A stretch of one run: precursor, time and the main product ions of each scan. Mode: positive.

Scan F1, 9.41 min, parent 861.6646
        MZ      Abund
=====================
  115.0718         82
  119.9622         44
  123.0396         67
  175.1336         78
  223.1336         37
  233.1760         45
  253.8570         67
  255.2289         45
  267.1665         46
  327.1320         51
  329.1572         41
  365.1437         39
  458.3060         39
  495.3305         39
  778.9614         42
  802.8785         58
  803.5522         78
  804.2421         81
  847.4630         40
  857.6277         55
  858.0649         45
  858.5707         56
  858.6122         46
  859.0497         53
  859.1094         41
  859.5628         47
  859.6494        105
  861.6625        999

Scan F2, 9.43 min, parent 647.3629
        MZ      Abund
=====================
  108.0850        241
  117.0871        208
  133.0811        291
  137.1070        300
  138.1104        225
  171.0996        341
  175.1286        325
  179.1027        283
  215.1468        283
  226.1437        233
  233.1580        291
  244.1643        225
  253.1767        291
  267.1781        258
  293.1861        266
  309.1241        325
  313.1955        233
  368.6971        216
  436.1836        250
  617.4652        283
  644.0913        233
  644.4438        333
  644.6779        458
  644.9287        591
  644.9871        375
  645.2004        258
  645.4576        541
  647.3687        999

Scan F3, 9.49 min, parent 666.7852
        MZ      Abund
=====================
  141.0537        114
  204.1572        119
  234.1785        133
  254.9023        133
  273.1844        114
  284.8103        200
  296.7828        124
  321.1680        124
  351.7303        152
  367.2184        181
  373.7651        143
  440.2105        119
  481.2560        133
  495.1265        138
  495.2634        124
  503.2701        114
  538.8369        143
  551.3146        157
  571.7207        148
  579.9739        171
  612.7919        133
  663.4734        266
  664.4266        224
  664.4737        290
  666.7830        999

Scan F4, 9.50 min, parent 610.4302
        MZ      Abund
=====================
   93.0243        119
  110.1152         89
  123.0506        136
  146.9783        106
  211.1000         85
  217.1081         85
  233.1774        111
  244.1658         89
  296.2570         94
  310.3119        132
  311.2509        115
  329.2279        272
  341.3160         89
  341.3474         98
  352.8846         98
  373.2541        204
  409.2011         94
  412.9147         85
  466.6657        136
  503.3159        115
  569.3086        102
  584.9266         89
  607.4128        149
  607.9049        123
  607.9400        128
  608.4117        340
  608.6081        111
  610.4334        999

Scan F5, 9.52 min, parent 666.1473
        MZ      Abund
=====================
  117.0892        942
  174.0820        514
  225.1757        471
  237.1076        343
  267.1723        557
  272.1578        414
  302.2122        385
  323.2571        371
  331.2332        357
  365.7453        514
  438.2672        571
  439.2067        400
  445.3400        400
  447.3052        500
  467.3075        371
  476.2594        614
  495.2715        999
  505.3374        656
  534.3585        357
  584.3976        357
  607.4073        414
  608.3895        528
  654.9124        414
  661.4127        371
  662.5098        385
  662.6947        414
  663.4401        500
  663.9454        471

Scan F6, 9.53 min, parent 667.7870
        MZ      Abund
=====================
  108.0857         63
  117.0900         75
  175.1357         74
  186.1252         72
  210.1636         61
  214.1370         42
  233.1781         58
  234.9078         41
  247.8316         42
  278.6900         69
  286.8500         41
  307.1498         50
  313.2015         47
  360.2343         75
  379.2552         52
  389.2144         42
  452.2783         43
  497.3276         43
  507.3812         42
  531.1157         56
  664.4399        102
  665.3079         81
  665.3491         59
  665.4391        116
  665.9510        102
  666.1282         46
  666.2036        145
  667.7902        999

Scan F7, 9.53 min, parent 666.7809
        MZ      Abund
=====================
   99.0426        169
  100.0860        211
  109.1032        187
  115.0743        180
  117.0895        247
  175.1319        397
  194.0986        169
  195.1495        169
  247.1571        211
  271.9581        265
  285.8176        180
  293.1746        156
  385.2175        193
  421.2736        169
  459.3344        175
  495.2596        253
  561.3531        247
  564.3731        259
  565.5568        193
  663.3654        175
  663.4369        259
  664.4628        259
  664.9797        180
  666.7833        999

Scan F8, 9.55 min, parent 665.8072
        MZ      Abund
=====================
  117.0946        765
  130.1020        624
  133.0881        515
  166.1358        484
  175.1373        593
  186.1277        749
  233.1734        999
  261.1306        500
  280.2771        531
  312.3293        453
  365.1258        546
  393.7628        546
  467.2963        656
  495.2742        453
  583.3950        546
  615.3446        453
  619.4111        468
  626.3073        609
  662.4963        468
  663.4333        656
  663.4783        921

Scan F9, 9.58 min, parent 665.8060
        MZ      Abund
=====================
  108.0860        365
  146.9899        365
  157.1034        365
  175.1337        414
  185.1208        524
  193.1130        365
  215.1431        463
  233.1664        829
  244.1687        390
  311.1834        353
  327.0784        999
  349.1991        353
  355.2361        536
  374.9169        427
  383.2793        390
  419.9336        536
  518.6748        353
  545.8737        390
  581.6628        463
  604.9504        402
  662.4300        439
  663.4713        634
  664.1144        341

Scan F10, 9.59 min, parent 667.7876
        MZ      Abund
=====================
   87.0413         70
  117.0921         55
  156.0993         46
  175.1325         40
  186.1250         82
  206.1398         74
  233.1735         62
  247.1580         46
  291.2181         41
  302.7008         38
  308.1982         47
  313.2488         54
  351.2253         40
  384.1507         41
  473.2471         45
  505.3352         51
  516.8515         38
  591.3768         45
  603.4074         40
  640.4450         41
  649.1913         47
  662.2339         42
  664.4613         61
  665.4145         40
  665.9573         84
  666.1948        127
  667.7888        999

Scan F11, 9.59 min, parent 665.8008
        MZ      Abund
=====================
  186.1251        634
  209.1405        412
  224.1045        428
  244.1674        460
  247.8217        476
  267.0851        412
  267.1786        381
  278.9421        666
  302.2007        476
  313.1778        396
  477.2002        476
  477.7864        428
  495.3045        587
  524.3605        476
  551.3239        666
  612.4068        856
  639.9327        476
  643.8706        539
  650.5990        412
  657.3743        428
  663.4158        967
  663.4590        999

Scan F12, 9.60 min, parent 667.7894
        MZ      Abund
=====================
   81.0294         41
   99.0786         61
  101.0933         53
  166.1269         34
  186.1294         39
  195.8080         44
  215.1405         87
  217.1171         39
  233.1721         39
  248.1636         34
  267.1202         38
  267.1772         40
  299.8644         44
  305.1403         38
  305.8735         40
  383.1317         54
  478.3324         37
  535.1893         48
  544.4880         36
  583.8869         34
  641.4219         59
  656.4293         38
  661.5298         43
  665.2090         41
  665.4570         63
  665.9615         62
  666.2039        166
  667.7906        999

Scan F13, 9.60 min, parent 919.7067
        MZ      Abund
=====================
   99.0744         98
  157.1181        101
  228.9760         92
  317.9386         86
  336.7360        122
  460.2413         95
  506.6860         95
  565.9608        125
  642.8850        104
  677.9805        125
  718.4847         89
  769.9854         83
  789.9835        158
  805.0391         83
  836.5331        107
  838.5413        137
  859.9041        101
  866.2880         89
  866.5710         86
  867.3110        116
  867.5778         95
  871.9433        107
  896.4321         89
  915.6144        197
  916.3069        107
  917.0991         86
  917.6149        149
  919.7062        999

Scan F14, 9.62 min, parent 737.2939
        MZ      Abund
=====================
  108.0798         64
  153.1307         72
  166.1290         76
  186.1224         58
  215.1294         90
  234.0019         58
  269.8048         62
  293.2042         60
  311.3139         56
  355.3235         64
  457.2551         88
  458.2591         84
  467.3043         54
  468.7479         58
  516.3271         52
  569.3793        999
  569.6611         62
  570.3817        234
  571.4147         72
  587.3754         70
  711.4291         58
  713.1693         76
  724.0057         54
  733.4433         60
  733.4778         74
  734.4393         78
  735.4706         82
  735.5339         90

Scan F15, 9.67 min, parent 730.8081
        MZ      Abund
=====================
  117.0927         84
  125.0948         84
  173.0737         87
  175.1418        159
  177.0950         81
  199.1367         84
  207.0709         92
  233.1560         81
  245.1499         95
  255.1507         92
  274.1895         98
  283.2667        182
  296.2228         78
  325.2203         84
  328.2702         84
  333.2094        104
  460.3293        104
  561.9366         81
  677.6123         87
  685.4716         95
  687.4409         87
  727.5085        445
  728.0058        297
  728.4857        999
  728.5877        115
  728.9819        214
  729.1416         90
  730.7993        733

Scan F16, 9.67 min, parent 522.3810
        MZ      Abund
=====================
  163.1440         56
  169.2065         56
  188.0109         53
  190.9040        250
  191.0668         56
  191.9002         75
  193.0332         81
  197.0802         59
  197.1151         87
  215.0380         87
  233.1204         66
  241.9166         56
  265.1105        134
  268.2954         56
  330.2339         59
  349.1800         53
  349.8466         62
  356.8907         53
  377.3199         66
  387.1650         87
  392.1422         66
  411.2018         59
  441.8669         75
  445.0138         69
  449.3036         59
  519.4039         59
  520.4644         66
  522.3779        999

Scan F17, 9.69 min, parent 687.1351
        MZ      Abund
=====================
   99.0784        112
  117.0889        170
  137.1079         85
  168.0353         74
  177.1129        151
  214.1351         96
  215.1488         99
  244.1543        104
  254.9943         93
  293.2041        109
  325.1144         77
  397.2505         79
  487.6932        107
  651.2132        104
  652.9398         96
  654.2991         77
  681.6401         77
  683.4849        183
  683.9853        520
  684.4695        276
  684.5623         90
  684.8268        104
  684.9577        271
  685.3586         82
  685.3995         79
  685.4742        257
  685.5532         96
  687.1355        999

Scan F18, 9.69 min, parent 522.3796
        MZ      Abund
=====================
   91.0710         54
  132.9880         75
  151.0722         99
  181.0811         63
  183.0560         72
  190.9044         93
  190.9204         81
  197.0721         72
  213.1357         84
  215.1474         78
  269.1329         75
  281.8597         66
  303.1290         69
  326.9241         75
  337.1316         60
  357.1560         57
  358.0424         66
  434.2358         84
  467.2235         60
  497.0517         72
  498.8653         69
  507.9737         90
  519.3046         81
  519.3608         60
  519.4882         57
  520.3102         66
  520.5838         81
  522.3817        999

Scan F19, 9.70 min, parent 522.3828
        MZ      Abund
=====================
  121.0356         42
  159.0330         40
  163.0734         62
  173.0768         64
  179.0637         57
  190.9016        172
  191.8949         40
  198.8598         60
  207.1358         53
  228.1327         42
  243.8744         60
  268.2742         40
  285.2294         57
  286.8543         53
  290.9322         40
  300.2340         42
  321.0772         49
  321.1369         62
  351.1968         42
  371.2181         64
  457.0625         42
  492.3270         51
  495.8741         51
  519.2863         51
  520.2072         51
  520.3747         42
  520.5692         44
  522.3848        999

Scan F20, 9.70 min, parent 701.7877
        MZ      Abund
=====================
  101.1013         75
  118.0927         72
  220.0325        104
  283.2592         69
  293.1360         78
  317.1399         69
  323.0659         72
  356.8683         84
  389.2473         98
  401.1061         75
  412.2714         69
  433.9440        115
  462.2858         87
  467.3089         72
  480.0193        113
  537.2983         92
  613.4297         81
  642.6956         72
  671.7906         98
  694.0950         72
  697.9334        139
  698.2117         87
  698.4658        115
  699.4803        228
  699.7939         95
  699.8760        104
  700.1979         95
  701.7903        999

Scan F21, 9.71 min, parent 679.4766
        MZ      Abund
=====================
  115.0771        222
  117.0886        186
  175.1270        150
  190.0575        101
  215.1572        127
  247.8334        209
  248.1581        121
  283.2649        215
  285.8490        114
  301.2013        104
  321.1964        101
  350.2146        101
  380.2438         95
  410.2830        104
  439.2883         98
  496.2319        104
  543.6422         95
  612.9033        101
  641.4128        104
  649.0172        131
  658.0959         98
  662.6466        108
  676.7896        516
  676.8818        150
  676.9100        186
  677.1152        261
  677.4497        999
  677.7922        160

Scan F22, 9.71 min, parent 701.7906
        MZ      Abund
=====================
  108.0863         86
  117.0912         88
  190.8983         86
  205.9690         79
  217.0596         70
  275.1067         77
  283.2701         86
  315.2253         75
  323.0956         75
  338.2091         70
  366.9659        109
  429.9340         79
  474.1138         70
  532.0591         82
  533.0413         72
  616.4417         82
  645.7429         77
  648.4424         82
  675.0203         77
  687.1413        135
  696.1082         75
  698.3705         79
  698.4688        119
  699.4637        116
  699.8087         75
  699.9377         77
  700.1382        219
  701.7852        999

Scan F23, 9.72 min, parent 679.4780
        MZ      Abund
=====================
  108.0862        106
  137.1034        127
  139.0780         94
  156.1018        109
  157.1031        103
  186.1203         94
  283.2565        112
  323.8431        124
  341.2170         81
  344.9046        127
  350.2213         91
  436.7825         91
  438.2804        163
  451.3075         94
  525.8395        115
  545.3475         94
  573.4055         87
  582.8979        106
  602.4040         97
  612.4008        118
  652.4211        109
  662.7919        142
  670.4686        100
  676.4500        100
  676.7836        607
  677.1133        999
  677.4572        136
  677.7871        275

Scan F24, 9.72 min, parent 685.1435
        MZ      Abund
=====================
  108.0829         96
  139.0331         89
  197.0659         86
  219.1347         99
  225.8742         82
  244.1573        119
  253.1058         86
  267.1190         86
  283.2633        359
  341.2206         92
  377.2074        109
  437.2752        102
  525.3511         99
  562.7050         96
  648.4632         99
  648.6478         82
  681.7205         89
  682.4251         86
  683.4824        999

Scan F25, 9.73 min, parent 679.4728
        MZ      Abund
=====================
   95.0802        107
   99.0801         81
  175.1284        102
  190.9043         91
  209.8049        118
  214.1343         83
  227.8116         91
  243.1530        137
  255.1604         81
  267.1732        113
  294.2036         78
  299.1922         83
  309.1652         78
  364.2516         89
  408.2564         81
  539.4729         83
  583.3956         75
  670.1342         81
  676.0816         78
  676.1426         97
  676.4780        102
  676.7841        760
  676.9788         81
  677.1199        999
  677.4581        553
  677.7701        177
  679.4656        185

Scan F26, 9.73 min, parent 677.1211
        MZ      Abund
=====================
  117.0889        964
  118.0924        469
  123.0459        304
  157.1032        295
  243.1560        382
  284.0648        260
  286.8550        260
  350.7337        287
  365.0825        295
  379.2619        330
  387.2509        330
  403.2312        269
  410.7541        278
  456.3236        260
  467.0320        287
  467.3143        313
  507.3463        278
  562.9034        287
  582.3871        486
  583.3856        278
  591.3502        330
  613.3247        260
  670.9643        330
  673.4639        747
  673.9693        408
  675.0978        321
  675.1555        269
  677.1234        999

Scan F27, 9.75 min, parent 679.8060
        MZ      Abund
=====================
  103.0763         80
  115.0698        111
  174.0691        103
  175.1358         85
  186.1221        156
  215.1495         87
  228.8206        140
  233.1816         87
  243.1605         87
  283.2643        183
  299.2831         82
  305.8795        109
  447.2906        143
  467.3350        130
  513.2540         90
  515.2523         93
  641.4355        146
  641.9607         93
  649.1613        103
  675.9392        111
  676.3854         93
  676.4990        117
  676.6935        151
  676.7872        360
  677.1156        286
  677.4534        999
  677.7975        329
  678.1177        122

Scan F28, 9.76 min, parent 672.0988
        MZ      Abund
=====================
   81.0281        262
   87.0413        447
  137.1050        290
  175.1335        276
  176.7952        184
  185.1189        272
  195.1496        203
  195.8058        170
  200.1218        230
  215.1478        226
  244.1806        166
  253.8486        184
  291.2275        253
  293.2011        198
  297.1957        161
  387.9277        253
  417.2488        175
  479.0806        180
  487.3422        161
  584.3950        299
  668.4406        189
  668.8482        152
  668.9749        401
  669.5956        230
  669.9540        391
  670.2103        327
  670.4449        364
  672.1003        999

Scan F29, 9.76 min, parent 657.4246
        MZ      Abund
=====================
  123.0404        167
  159.1391         95
  173.0724        121
  174.0816         88
  175.1288         75
  206.1464        118
  253.8453        111
  264.1784         82
  268.9393        124
  275.9564         92
  283.2633        197
  333.7040        115
  339.2327        138
  342.2108         88
  353.1586         72
  369.1869         88
  375.2880         79
  409.2998         92
  415.3391         72
  456.0554        102
  506.3513         82
  510.1104         88
  519.1682         98
  603.9056        105
  655.2252        190
  655.4329        305
  655.7785         79
  657.4234        999

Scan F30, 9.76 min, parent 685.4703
        MZ      Abund
=====================
  133.0896        507
  158.1230        491
  211.0914        475
  215.1231        442
  239.1259        442
  270.2131        524
  283.1534        475
  299.2440        442
  301.2013        442
  325.2127        573
  344.8951        524
  401.2618        557
  447.3027        557
  470.2994        737
  562.3676        606
  619.0882        459
  641.5550        475
  681.7400        557
  682.0146        524
  682.3719        507
  682.4180        590
  682.9222        475
  683.3289        540
  683.4886        999
  683.5760        557

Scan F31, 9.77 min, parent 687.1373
        MZ      Abund
=====================
  115.0645         30
  117.0901         36
  157.0996         26
  157.1189         27
  215.1458         26
  217.1075         26
  223.0322         31
  233.1839         36
  305.1953         28
  342.2159         26
  380.2387         27
  445.2690         26
  487.3193         33
  500.2946         29
  603.9041         26
  639.9724         27
  679.4937         33
  682.1331         33
  683.4681         36
  683.5028         54
  683.9921         64
  684.4772        118
  684.7947         40
  684.9675        103
  685.2821         40
  685.4427         85
  685.4911         46
  687.1325        999

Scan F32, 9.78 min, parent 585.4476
        MZ      Abund
=====================
  133.0815         54
  137.0690         67
  156.9914         54
  193.0520        101
  208.9118         54
  209.0559         52
  236.2350         52
  245.9362         49
  248.7436         67
  258.9348         57
  263.9956         52
  274.9374         88
  281.1376         49
  333.1737         80
  336.2568         85
  355.0214         52
  375.2240         57
  469.3799         54
  495.4019         49
  504.3708         62
  526.3670         70
  531.3169         57
  546.9818         52
  558.0171        155
  583.2435         49
  583.3727         67
  583.4464         49
  585.4489        999

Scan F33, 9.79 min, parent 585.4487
        MZ      Abund
=====================
   89.0481         47
  123.0358         35
  154.0609         37
  162.1029         37
  190.9017         47
  202.9145         61
  237.1108         34
  248.8534         54
  254.0310         68
  268.1098         34
  277.1451         42
  297.1285         47
  319.2762         34
  325.1636         44
  351.9683         39
  355.1589         32
  409.0493         44
  415.0620         32
  416.9611         35
  435.3610         41
  528.9790         49
  529.3826         93
  530.3946         34
  558.0198         63
  567.2731         35
  582.3231         69
  583.3746        110
  585.4498        999

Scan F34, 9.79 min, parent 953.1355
        MZ      Abund
=====================
  197.0760         84
  283.2653        182
  349.2059        116
  391.1580        134
  394.7622         94
  427.1568         94
  459.3764        105
  486.7564        116
  649.4451        105
  666.8717         84
  673.4673         94
  758.0198         87
  782.5192         91
  783.4614         94
  824.9919         87
  838.2446        167
  860.9984        102
  870.5746        134
  871.5529         98
  885.5297        120
  899.6661        156
  900.2371        102
  911.3778        120
  949.1474        131
  950.1217        153
  950.1619        124
  951.6169        211
  953.1328        999

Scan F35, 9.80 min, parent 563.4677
        MZ      Abund
=====================
  111.0445        146
  124.0843         83
  135.0444        113
  153.0580        123
  162.9061         73
  163.0717         83
  181.0520        295
  191.1107        169
  209.1174        886
  235.0298         90
  237.1124        999
  238.1119         73
  265.1830        116
  281.2903         73
  282.2735        166
  293.1723        332
  294.1733        103
  297.1388        113
  299.3008        136
  307.1103         76
  313.0691         73
  326.1378         73
  354.9702         83
  507.4079        405
  508.4095        123
  545.3723         76
  561.3581        239
  563.4647        524

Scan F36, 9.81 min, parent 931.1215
        MZ      Abund
=====================
   77.9658         72
  137.1295         74
  219.1260         74
  258.9388        110
  283.2574        100
  284.2672         95
  300.2053         66
  303.1857         56
  310.2813         74
  330.8905         66
  353.2964         64
  366.7814         64
  456.9210         95
  504.0015         66
  551.3085         72
  620.0491         56
  663.0435         56
  719.9034         56
  750.4586         59
  815.5711         56
  844.5604        105
  851.2611         72
  880.2896         74
  927.1177         84
  927.6131        135
  928.1030         77
  928.1578        227
  931.1234        999

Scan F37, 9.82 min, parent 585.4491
        MZ      Abund
=====================
  113.1381         27
  183.9496         20
  193.0840         33
  195.0967         20
  203.0473         26
  209.0768         20
  222.0914         20
  237.1024         25
  239.0645         24
  241.2442         18
  309.1430         17
  313.0389         18
  319.1350         21
  327.1402         17
  332.9430         25
  349.9550         18
  353.1581         24
  354.9793         20
  420.1614         22
  519.9899         20
  525.0131         19
  529.3796         51
  530.3749         27
  539.4258         23
  558.0026         36
  583.3816         43
  583.4301         32
  585.4486        999

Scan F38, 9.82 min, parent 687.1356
        MZ      Abund
=====================
   99.0743         51
  101.0966         46
  115.0822         34
  124.0456         34
  175.1349         37
  177.0889         37
  217.0977         33
  273.1904         34
  283.1627         40
  293.1939         37
  306.2041         45
  343.0505         45
  427.9028         45
  495.8412         60
  496.8252         34
  595.4283         59
  611.4122         45
  618.7327         39
  628.4124         33
  683.4854         71
  684.1140         39
  684.4565        122
  685.3733         57
  685.4271        117
  685.4809         42
  685.5852         53
  687.1351        999

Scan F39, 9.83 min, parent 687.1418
        MZ      Abund
=====================
  175.1348         51
  178.9176         41
  197.1107         45
  233.1755         75
  235.0933         39
  236.1519         43
  305.8787         66
  325.8839         42
  327.1315         35
  380.2459         56
  485.2452         44
  506.3331         44
  515.3210         35
  670.6333         44
  683.9821         53
  684.0831         41
  684.4483         71
  684.4896         79
  684.9588         49
  685.4368        166
  687.1336        999

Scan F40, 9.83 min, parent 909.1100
        MZ      Abund
=====================
  233.1711         59
  283.2647        270
  418.8858         73
  510.1798         62
  577.8362         62
  609.8893         62
  726.5200         73
  727.5189         62
  760.5028         64
  773.9062         98
  790.0651         69
  790.4452         64
  795.5248         75
  821.9144         91
  822.5333         69
  823.0123         71
  825.0313         66
  826.5470        107
  827.5540         73
  844.5614         64
  852.8851         64
  904.9579         62
  905.2852         91
  905.6056        149
  906.1057        240
  906.6281        178
  907.0884        130
  909.1087        999

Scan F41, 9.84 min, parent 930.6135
        MZ      Abund
=====================
  237.1456         82
  251.0430         82
  255.1573         85
  278.8297         91
  369.2623         82
  377.2146         82
  389.9912        121
  533.3044         91
  585.0911         98
  658.4988         88
  677.9460         85
  762.5098         91
  843.5070         95
  846.0450         85
  848.5737        127
  849.5839        118
  872.2708        104
  873.5292        121
  884.6276         82
  910.6099        114
  922.6543         95
  926.5992        157
  927.6202        147
  927.9365         98
  928.1488        336
  928.6343        238
  928.7320         85
  930.6229        999

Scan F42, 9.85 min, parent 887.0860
        MZ      Abund
=====================
  171.1461         84
  235.1596        106
  240.2500         95
  283.2608        280
  309.2752        165
  310.2808        143
  346.2076         76
  422.4130         70
  671.0906         73
  718.9319         76
  800.5236         73
  804.0356         78
  804.5273        101
  825.5610         70
  838.3814         92
  849.0739        159
  849.5063         90
  853.5902         76
  883.5862        394
  883.8455        120
  883.9518         84
  884.1233        218
  884.2556         73
  884.3391        120
  884.6023        159
  885.1031        151
  885.1603        176
  887.0890        999

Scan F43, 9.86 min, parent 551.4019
        MZ      Abund
=====================
  107.0443         35
  123.1020         35
  153.0524         41
  201.0355         35
  205.0844         37
  216.9217         37
  220.0684         37
  225.9318         38
  238.0184         48
  241.1907         44
  281.1044         38
  286.8420         37
  297.2908         38
  329.1522         35
  375.1847         37
  380.2209         35
  382.1972         38
  416.9764         49
  423.2390         35
  456.8472         40
  485.6696         35
  488.4598         49
  522.5165         43
  536.9333         35
  548.0056         51
  549.2809         65
  549.4327         51
  551.4068        999

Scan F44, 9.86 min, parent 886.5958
        MZ      Abund
=====================
  117.0837         55
  184.0706         55
  283.2622        106
  312.2187         73
  403.2737         61
  405.2134         67
  410.2310         59
  607.2490         51
  672.4560         61
  690.4965         51
  767.9937         73
  802.5036         61
  803.5329         69
  804.5284         77
  821.4561         55
  831.0456         57
  867.0406         61
  877.5870         69
  882.5349         55
  883.0718         71
  883.5658        110
  883.8777         55
  884.0944        208
  884.3699         73
  884.5671         73
  884.6534         82
  884.8528         90
  886.5914        999

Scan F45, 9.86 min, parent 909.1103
        MZ      Abund
=====================
  163.9118         57
  191.0567         70
  247.2399         55
  303.1223         53
  337.1089         68
  435.0437         51
  497.2041        101
  532.2170         51
  549.2816         59
  680.2205         59
  737.5359         53
  766.9616         57
  797.5163         80
  798.5581         59
  827.0271         78
  828.0521         70
  850.7621         55
  852.6024         51
  877.4872         55
  892.0690         61
  893.5499         53
  905.3521         55
  905.6074        230
  906.1196        232
  906.6158        239
  906.6733         53
  907.1171        160
  909.1108        999

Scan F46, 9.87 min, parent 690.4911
        MZ      Abund
=====================
   97.0798         50
  169.1014         45
  178.8480         52
  185.1213         56
  186.1224         57
  190.9087         54
  213.1219         54
  249.9825         52
  295.8569         96
  296.1976         49
  345.7311         47
  431.0605         50
  447.2915         66
  583.3879         52
  637.3387         71
  685.4135         64
  686.5696         75
  686.8019        714
  687.0550         56
  687.1336        999
  687.3453         52
  687.4803        539
  687.7372         56
  687.7991        276
  688.1205         85
  688.4774        205
  688.6964         49
  690.4887        549

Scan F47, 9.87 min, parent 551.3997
        MZ      Abund
=====================
  107.0853         38
  127.1428         32
  137.0580         34
  183.0726         40
  193.0127         36
  200.1248         26
  274.9522         31
  279.2392         24
  307.1521         28
  318.9620         36
  323.1666         32
  337.1047         27
  371.1858         26
  386.9452         29
  434.3381         31
  438.1042         29
  456.7538         33
  471.0960         26
  473.3806         42
  477.0194         27
  493.2269         34
  493.9992         27
  533.3195         29
  536.3986         28
  548.3761         54
  549.2463         60
  549.2748         74
  551.3985        999

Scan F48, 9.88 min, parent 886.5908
        MZ      Abund
=====================
   81.0264         51
  175.1355         55
  239.0718         60
  283.2640        225
  284.2627         49
  309.2743        107
  327.1717         48
  425.2487         44
  469.3011         46
  493.2296         44
  623.3440         46
  714.3809         48
  728.8448         49
  757.4545         89
  840.0900         46
  841.8489         46
  849.0688         82
  856.8021         55
  859.5560         49
  882.6730        111
  883.0634         72
  883.4229         51
  883.5920        394
  883.8781        159
  884.1072        216
  884.4011        121
  884.6035        121
  886.5946        999

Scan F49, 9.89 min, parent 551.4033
        MZ      Abund
=====================
  130.9627         16
  137.0581         23
  148.0360         22
  157.0482         16
  173.0771         23
  178.1202         16
  188.9956         17
  216.0884         19
  226.8963         23
  239.0913         17
  270.2234         32
  281.0914         17
  281.1225         25
  297.2311         16
  323.1452         18
  386.8172         17
  407.2349         16
  409.1828         20
  451.4513         24
  481.2384         25
  513.3288         21
  519.2710         33
  519.3133         17
  529.0040         16
  534.5544         16
  548.2357         17
  549.3015         28
  551.4014        999

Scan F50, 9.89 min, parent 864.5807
        MZ      Abund
=====================
   97.0689         51
  171.1028         38
  283.2642        151
  284.2693        129
  309.2805         77
  311.2925         38
  333.1915         46
  354.9271         45
  358.8220         45
  487.3286         54
  493.1591         42
  634.9476         46
  692.5613         42
  735.0010         46
  774.2000         44
  781.0151         78
  787.5329         45
  812.1895         46
  813.2421         45
  818.2960         48
  836.7711         45
  847.4910         41
  861.5774        352
  862.0906         88
  862.5723        167
  862.7059         42
  863.0739         93
  864.5775        999

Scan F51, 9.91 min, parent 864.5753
        MZ      Abund
=====================
   87.0440         85
   89.0584         56
  117.1053         69
  197.1131         96
  204.1578         60
  257.0587         60
  283.2595        152
  309.2811         85
  317.8959         69
  428.7948         56
  467.8245         63
  512.3248         63
  517.0745         56
  597.4857         58
  705.9779         63
  713.9781         60
  758.5305         67
  781.0541         56
  782.5156         99
  796.0421         56
  803.0040         67
  861.0722        114
  861.5775        426
  862.0811        650
  862.1572         85
  862.5836        336
  862.7921         76
  864.5825        999
